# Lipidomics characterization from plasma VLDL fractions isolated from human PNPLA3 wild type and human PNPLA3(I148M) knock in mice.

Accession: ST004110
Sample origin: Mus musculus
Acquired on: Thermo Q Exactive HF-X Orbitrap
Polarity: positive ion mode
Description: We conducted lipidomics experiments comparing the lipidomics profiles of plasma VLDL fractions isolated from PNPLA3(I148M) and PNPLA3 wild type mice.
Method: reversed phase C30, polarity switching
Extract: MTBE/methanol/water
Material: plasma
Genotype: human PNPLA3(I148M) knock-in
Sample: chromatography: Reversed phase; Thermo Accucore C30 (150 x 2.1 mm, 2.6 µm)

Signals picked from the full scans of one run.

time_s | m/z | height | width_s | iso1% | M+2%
745 | 369.3515 | 1.3e7 | 11 | 29 | 5
745 | 742.5614 | 8.3e6 | 7 | 42 | 14
745 | 267.1063 | 7.9e6 | 11 | 9 | -
745 | 239.1114 | 7.2e6 | 11 | 9 | -
745 | 764.5442 | 4.8e6 | 3 | 43 | -
745 | 225.0958 | 3.5e6 | 11 | - | -
745 | 569.5412 | 2.0e6 | 7 | - | -
745 | 338.3415 | 1.4e6 | 16 | - | -
745 | 202.1298 | 1.0e6 | 12 | - | -
746 | 830.6254 | 1.4e6 | 7 | 53 | -
747 | 732.5545 | 2.0e7 | 11 | 47 | 11
747 | 261.1096 | 1.1e6 | 11 | - | -
748 | 723.6025 | 7.4e6 | 12 | 50 | 14
748 | 729.5911 | 5.1e6 | 11 | 43 | 10
748 | 703.6273 | 2.1e6 | 14 | 38 | -
748 | 745.6569 | 1.5e6 | 14 | 53 | -
748 | 271.1514 | 1.4e6 | 15 | - | -
748 | 739.5999 | 1.0e6 | 8 | 43 | -
750 | 764.5228 | 2.8e7 | 8 | 50 | 14
750 | 789.6836 | 1.9e6 | 18 | 47 | 13
753 | 858.6004 | 1.9e6 | 8 | 59 | 18
754 | 820.5244 | 1.2e6 | 11 | 56 | -
754 | 802.0440 | 1.1e6 | 9 | 60 | -
756 | 805.0521 | 1.2e6 | 10 | - | -
757 | 782.5702 | 7.0e8 | 10 | 50 | 14
757 | 804.5517 | 2.2e7 | 12 | 47 | -
757 | 790.5379 | 4.3e6 | 7 | 47 | 17
757 | 793.5603 | 2.6e6 | 10 | 112 | -
758 | 410.7614 | 1.2e6 | 12 | 58 | -
758 | 700.5726 | 1.2e6 | 7 | - | -
758 | 801.5441 | 1.1e6 | 9 | - | -
759 | 807.0690 | 1.2e6 | 9 | - | -
761 | 808.5853 | 1.3e8 | 11 | 52 | 15
761 | 202.1476 | 1.1e6 | 10 | - | -
762 | 830.5671 | 5.6e6 | 8 | 45 | -
762 | 707.6060 | 1.8e6 | 7 | 57 | -
762 | 267.1062 | 1.6e6 | 8 | - | -
763 | 723.6016 | 2.9e6 | 5 | 44 | 14
763 | 253.0905 | 1.5e6 | 6 | - | -
763 | 202.1417 | 1.3e6 | 9 | - | -
763 | 808.6736 | 1.2e6 | 6 | - | -
764 | 820.5857 | 3.5e6 | 8 | 59 | 17
767 | 781.5555 | 1.0e7 | 17 | - | -
767 | 758.4889 | 6.5e6 | 12 | - | -
768 | 1148.3425 | 1.3e6 | 9 | 186 | -
769 | 758.5703 | 1.1e9 | 12 | 47 | 13
769 | 398.7616 | 1.4e6 | 10 | - | -
769 | 758.9690 | 1.4e6 | 8 | - | -
769 | 781.0531 | 1.0e6 | 13 | - | -
770 | 769.5611 | 3.3e6 | 10 | 106 | -
770 | 777.5421 | 1.8e6 | 12 | 77 | -
770 | 760.6070 | 1.5e6 | 4 | - | -
770 | 796.5261 | 1.5e6 | 13 | 41 | -
771 | 780.5517 | 2.1e7 | 16 | - | -
771 | 758.6337 | 7.7e6 | 8 | 48 | 12
772 | 928.5923 | 1.2e6 | 5 | 45 | -
773 | 705.5899 | 1.8e6 | 8 | 51 | -
775 | 740.5230 | 5.9e6 | 7 | 44 | 13
776 | 784.5854 | 1.4e8 | 11 | 49 | 13
776 | 834.6016 | 3.4e6 | 12 | 56 | 19
777 | 522.5975 | 5.3e6 | 7 | 41 | 7
779 | 680.4807 | 8.5e6 | 17 | 47 | 11
779 | 790.5752 | 4.2e6 | 10 | 56 | 18
781 | 663.4541 | 1.1e7 | 16 | 45 | 12
781 | 723.5148 | 1.9e6 | 19 | 58 | 13
781 | 773.6883 | 1.7e6 | 35 | 43 | 16
782 | 751.5186 | 7.0e6 | 14 | 54 | -
782 | 766.5384 | 4.6e6 | 8 | 50 | 14
783 | 685.4360 | 3.4e6 | 12 | 51 | 15
783 | 239.1114 | 2.4e6 | 15 | - | -
783 | 747.5232 | 1.8e6 | 12 | 70 | 24
783 | 745.6575 | 1.5e6 | 13 | 41 | -
783 | 707.4918 | 1.4e6 | 12 | 41 | -
783 | 837.5908 | 1.1e6 | 12 | 68 | 19
786 | 723.6019 | 9.1e6 | 11 | 47 | 13
786 | 820.5857 | 7.3e6 | 11 | 51 | 16
786 | 707.6066 | 5.1e6 | 13 | 48 | 11
786 | 271.1514 | 1.2e6 | 14 | - | -
787 | 704.6347 | 1.1e6 | 12 | 29 | -
791 | 716.5229 | 3.8e6 | 7 | 41 | 13
792 | 775.5955 | 9.6e6 | 11 | 46 | 9
792 | 796.5852 | 4.1e6 | 10 | 46 | 17
792 | 753.5332 | 2.3e6 | 11 | 42 | -
794 | 753.6141 | 3.2e8 | 10 | 46 | 12
795 | 904.5915 | 4.8e7 | 7 | 55 | 15
795 | 752.6082 | 2.1e7 | 11 | - | -
795 | 627.5349 | 1.7e7 | 7 | 42 | 11
795 | 887.5650 | 9.9e6 | 7 | 53 | 15
795 | 909.5466 | 2.8e6 | 9 | 49 | 17
795 | 975.6278 | 1.9e6 | 8 | 51 | -
796 | 742.5395 | 1.7e6 | 8 | 46 | -
798 | 784.5856 | 1.1e8 | 11 | 48 | 13
799 | 792.5903 | 8.5e6 | 11 | 52 | 13
799 | 818.6061 | 5.0e6 | 11 | 61 | 11
799 | 746.5704 | 4.9e6 | 11 | 47 | 12
801 | 748.5286 | 9.7e6 | 8 | 46 | 13
801 | 789.6832 | 1.6e6 | 32 | - | -
802 | 267.1063 | 2.7e6 | 71 | 12 | -
803 | 810.6003 | 1.3e7 | 15 | 50 | 14
803 | 253.0907 | 2.6e6 | 50 | - | -
803 | 774.5441 | 1.5e6 | 9 | 59 | 22
804 | 745.6573 | 1.2e6 | 14 | 51 | 12
806 | 766.5750 | 8.6e6 | 12 | 52 | 14
806 | 723.6021 | 9.3e6 | 42 | 49 | -
806 | 707.6067 | 5.0e6 | 41 | 53 | -
806 | 880.5916 | 2.2e6 | 8 | 47 | 17
809 | 725.6086 | 1.2e6 | 41 | 18 | -
812 | 796.5859 | 1.2e7 | 10 | 51 | 15
812 | 703.6311 | 3.4e6 | 39 | - | -
813 | 711.5671 | 6.5e6 | 7 | 41 | 10
814 | 687.6361 | 1.5e6 | 40 | - | -
819 | 750.5444 | 3.5e6 | 8 | 45 | 12
821 | 225.1710 | 3.7e6 | 45 | 12 | -
821 | 684.2039 | 2.7e6 | 8 | 70 | 51
821 | 211.1554 | 1.4e6 | 41 | 12 | -
821 | 327.2504 | 1.3e6 | 38 | 20 | -
821 | 835.6051 | 1.6e6 | 10 | - | -
821 | 271.1515 | 1.5e6 | 41 | - | -
822 | 742.5753 | 2.1e6 | 12 | 45 | -
822 | 704.6355 | 1.5e6 | 37 | - | -
822 | 261.1097 | 1.1e6 | 37 | - | -
823 | 239.1114 | 3.0e6 | 48 | - | -
823 | 225.0958 | 1.4e6 | 44 | - | -
826 | 772.5860 | 1.7e7 | 11 | 49 | 13
826 | 768.5911 | 1.2e7 | 12 | 49 | 13
827 | 794.6065 | 1.0e7 | 14 | 53 | 12
827 | 724.5288 | 3.5e6 | 8 | 47 | 12
831 | 713.6562 | 1.6e6 | 13 | 53 | -
831 | 343.1726 | 1.1e6 | 38 | - | -
832 | 735.6373 | 1.9e6 | 12 | 52 | 15
832 | 906.6074 | 1.5e6 | 8 | 56 | 14
835 | 860.6171 | 4.0e6 | 10 | 63 | 19
837 | 745.6556 | 1.3e6 | 12 | 58 | 15
839 | 834.6016 | 2.0e8 | 10 | 54 | 16
839 | 856.5832 | 8.5e6 | 9 | 56 | 17
839 | 208.6519 | 1.7e6 | 9 | - | -
840 | 208.6455 | 1.9e6 | 10 | 15 | -
842 | 744.5905 | 5.4e6 | 11 | 52 | 15
843 | 734.5699 | 4.8e7 | 10 | 45 | 11
843 | 731.6066 | 8.3e6 | 10 | 48 | 12
843 | 756.5519 | 2.2e6 | 8 | 44 | -
843 | 700.5281 | 1.1e6 | 6 | 46 | -
846 | 726.5443 | 1.4e6 | 9 | 47 | -
849 | 760.5858 | 5.3e8 | 11 | 47 | 13
849 | 782.5673 | 2.3e7 | 11 | 46 | -
849 | 771.5755 | 2.0e6 | 10 | 131 | -
849 | 798.5408 | 1.1e6 | 10 | 41 | -
851 | 760.5212 | 2.3e6 | 11 | - | -
852 | 783.0691 | 1.4e6 | 8 | 26 | -
853 | 798.6010 | 1.9e6 | 12 | - | -
854 | 786.6012 | 3.9e7 | 15 | 50 | 15
854 | 808.5829 | 2.3e6 | 21 | - | -
854 | 784.6398 | 1.2e6 | 10 | - | -
857 | 783.6359 | 2.2e6 | 10 | - | -
857 | 723.6018 | 7.2e6 | 9 | 46 | 11
857 | 707.6064 | 3.1e6 | 9 | 54 | 14
857 | 745.6568 | 1.1e6 | 9 | - | -
858 | 792.5541 | 8.0e6 | 7 | 50 | 14
858 | 789.6826 | 1.6e6 | 13 | 52 | -
859 | 838.6234 | 1.6e6 | 20 | 25 | -
863 | 810.6015 | 4.4e8 | 10 | 51 | 15
863 | 832.5828 | 1.8e7 | 10 | 51 | -
863 | 202.6457 | 4.3e6 | 10 | 14 | -
863 | 757.6221 | 2.2e6 | 9 | 44 | 13
863 | 202.8963 | 2.2e6 | 10 | - | -
863 | 821.5905 | 1.9e6 | 8 | 113 | -
863 | 202.6517 | 3.4e6 | 10 | 12 | -
863 | 202.9024 | 1.7e6 | 10 | - | -
869 | 837.6200 | 5.3e6 | 19 | - | -
871 | 1005.8576 | 2.7e7 | 7 | 69 | 22
871 | 1027.9131 | 3.7e6 | 7 | 71 | 29
871 | 1021.8316 | 1.7e6 | 8 | 63 | 32
871 | 809.6530 | 1.4e6 | 10 | - | -
871 | 1068.9442 | 1.3e6 | 7 | 44 | 19
871 | 1067.9447 | 1.1e6 | 7 | - | -
871 | 1042.9326 | 1.1e6 | 7 | - | -
872 | 983.8757 | 3.8e7 | 8 | 65 | 28
872 | 1071.9395 | 6.1e6 | 9 | 78 | 27
872 | 1000.9022 | 2.6e6 | 10 | 71 | 27
872 | 1043.9442 | 1.7e6 | 8 | 66 | 21
873 | 550.6288 | 6.3e6 | 7 | 44 | 10
874 | 963.9068 | 8.1e6 | 9 | 67 | 26
877 | 786.6016 | 5.3e8 | 10 | 49 | 14
878 | 808.5830 | 2.0e7 | 11 | 51 | -
878 | 797.5906 | 2.6e6 | 9 | 98 | -
878 | 809.0839 | 1.1e6 | 10 | - | -
879 | 786.5160 | 3.1e6 | 11 | 53 | 15
879 | 786.5331 | 2.4e6 | 10 | 49 | 19
882 | 768.5547 | 1.3e7 | 8 | 46 | 12
887 | 818.6065 | 2.1e6 | 11 | 54 | -
894 | 848.6170 | 2.3e6 | 10 | 52 | 19
896 | 744.5549 | 4.2e6 | 7 | 50 | 16
896 | 796.6221 | 1.5e6 | 12 | 54 | 13
896 | 824.6154 | 1.1e6 | 15 | 52 | 16
902 | 774.6017 | 4.2e6 | 12 | 52 | 15
902 | 758.2225 | 3.0e6 | 7 | - | -
902 | 759.2232 | 2.4e6 | 6 | 71 | 34
903 | 836.6169 | 4.6e6 | 11 | 51 | 28
905 | 812.6173 | 5.3e7 | 11 | 51 | 15
907 | 776.5599 | 8.4e6 | 7 | 49 | 15
